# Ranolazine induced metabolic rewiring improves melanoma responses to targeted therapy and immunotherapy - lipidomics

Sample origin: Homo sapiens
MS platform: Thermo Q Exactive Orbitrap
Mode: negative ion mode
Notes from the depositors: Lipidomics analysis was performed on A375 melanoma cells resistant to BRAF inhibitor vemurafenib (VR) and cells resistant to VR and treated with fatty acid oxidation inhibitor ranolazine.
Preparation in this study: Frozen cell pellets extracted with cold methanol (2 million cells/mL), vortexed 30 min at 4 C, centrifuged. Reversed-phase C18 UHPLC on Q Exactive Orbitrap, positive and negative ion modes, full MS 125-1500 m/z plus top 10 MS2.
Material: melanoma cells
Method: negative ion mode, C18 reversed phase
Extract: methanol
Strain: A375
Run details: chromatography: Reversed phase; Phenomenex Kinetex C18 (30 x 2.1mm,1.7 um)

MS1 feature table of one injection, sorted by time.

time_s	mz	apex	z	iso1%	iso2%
237	355.2134	4.7e4	-	-	-
237	255.1607	4.5e4	-	-	-
237	311.2598	4.3e4	-	-	-
237	137.0599	4.3e4	-	-	-
237	325.1300	4.2e4	-	-	-
237	339.1456	4.2e4	-	-	-
237	447.1351	4.2e4	-	-	-
237	355.1406	4.2e4	-	-	-
237	467.3748	3.9e4	-	-	-
237	143.0341	3.9e4	-	-	-
237	391.3062	3.7e4	-	-	-
237	487.2187	3.6e4	-	-	-
237	301.0935	3.5e4	-	-	-
237	273.1714	3.5e4	-	-	-
237	353.3070	3.5e4	-	-	-
237	194.0491	3.5e4	-	-	-
237	499.2556	3.5e4	-	-	-
237	415.1617	3.4e4	-	-	-
237	429.1774	3.3e4	-	-	-
237	257.2126	3.2e4	-	-	-
237	533.2617	3.2e4	-	-	-
237	403.1623	2.9e4	-	-	-
237	357.1924	1.4e5	-	-	-
237	301.1299	9.8e4	-	-	-
237	445.2453	8.3e4	-	-	-
237	459.2241	6.8e4	-	-	-
237	443.2294	6.5e4	-	-	-
237	361.2241	4.8e4	-	-	-
237	491.2512	4.8e4	-	-	-
237	397.2240	4.7e4	-	-	-
237	369.1564	4.7e4	-	-	-
237	377.2191	4.2e4	-	-	-
237	385.2604	4.1e4	-	-	-
237	455.2658	4.1e4	-	-	-
237	533.2978	4.0e4	-	-	-
237	407.1946	4.0e4	-	-	-
237	457.2815	4.0e4	-	-	-
237	545.2971	3.8e4	-	-	-
237	447.2610	3.6e4	-	-	-
237	537.4899	3.4e4	-	-	-
237	419.2662	3.3e4	-	-	-
237	485.2763	3.9e4	-	-	-
237	455.2292	3.5e4	-	-	-
237	371.2447	3.4e4	-	-	-
237	529.3025	3.4e4	-	-	-
238	205.1444	4.6e4	-	-	-
238	191.1286	4.3e4	-	-	-
238	155.0818	3.9e4	-	-	-
238	231.1604	3.7e4	-	-	-
238	156.1023	3.7e4	-	-	-
238	487.2925	3.1e4	-	-	-
238	441.2866	3.1e4	-	-	-
238	801.8452	5.1e4	-	-	-
238	281.1398	4.2e4	-	-	-
239	297.1535	8.6e4	-	-	-
239	435.2245	4.5e4	-	-	-
239	319.1404	3.2e4	-	-	-
239	169.0977	8.0e4	-	-	-
239	183.1134	7.7e4	-	-	-
239	198.1134	6.7e4	-	-	-
239	288.1824	6.3e4	-	-	-
239	172.0974	6.0e4	-	-	-
239	233.1760	5.9e4	-	-	-
239	186.1132	5.6e4	-	-	-
239	171.1133	5.3e4	-	-	-
239	189.1129	5.2e4	-	-	-
239	151.0869	5.1e4	-	-	-
239	139.0868	5.1e4	-	-	-
239	158.0815	5.0e4	-	-	-
239	167.0707	4.8e4	-	-	-
239	174.1131	4.8e4	-	-	-
239	188.1288	4.6e4	-	-	-
239	200.1291	4.6e4	-	-	-
239	227.1403	4.5e4	-	-	-
239	127.0503	4.2e4	-	-	-
239	213.1244	4.2e4	-	-	-
239	441.2503	4.1e4	-	-	-
239	257.1506	4.0e4	-	-	-
239	138.0552	3.9e4	-	-	-
239	165.0663	3.8e4	-	-	-
239	175.1335	3.8e4	-	-	-
239	475.2925	3.3e4	-	-	-
239	269.1513	8.8e4	-	-	-
239	216.1241	7.5e4	-	-	-
239	214.1449	7.4e4	-	-	-
239	211.1087	7.1e4	-	-	-
239	257.1762	6.4e4	-	-	-
239	173.0813	6.1e4	-	-	-
239	244.1558	5.2e4	-	-	-
239	197.1293	5.2e4	-	-	-
239	225.1245	5.2e4	-	-	-
239	210.1135	5.1e4	-	-	-
239	239.1403	5.1e4	-	-	-
239	245.1397	5.0e4	-	-	-
239	266.1520	4.7e4	-	-	-
239	297.1714	4.6e4	-	-	-
239	231.1351	4.5e4	-	-	-
239	197.0930	4.5e4	-	-	-
239	221.1296	4.4e4	-	-	-
239	301.2025	4.3e4	-	-	-
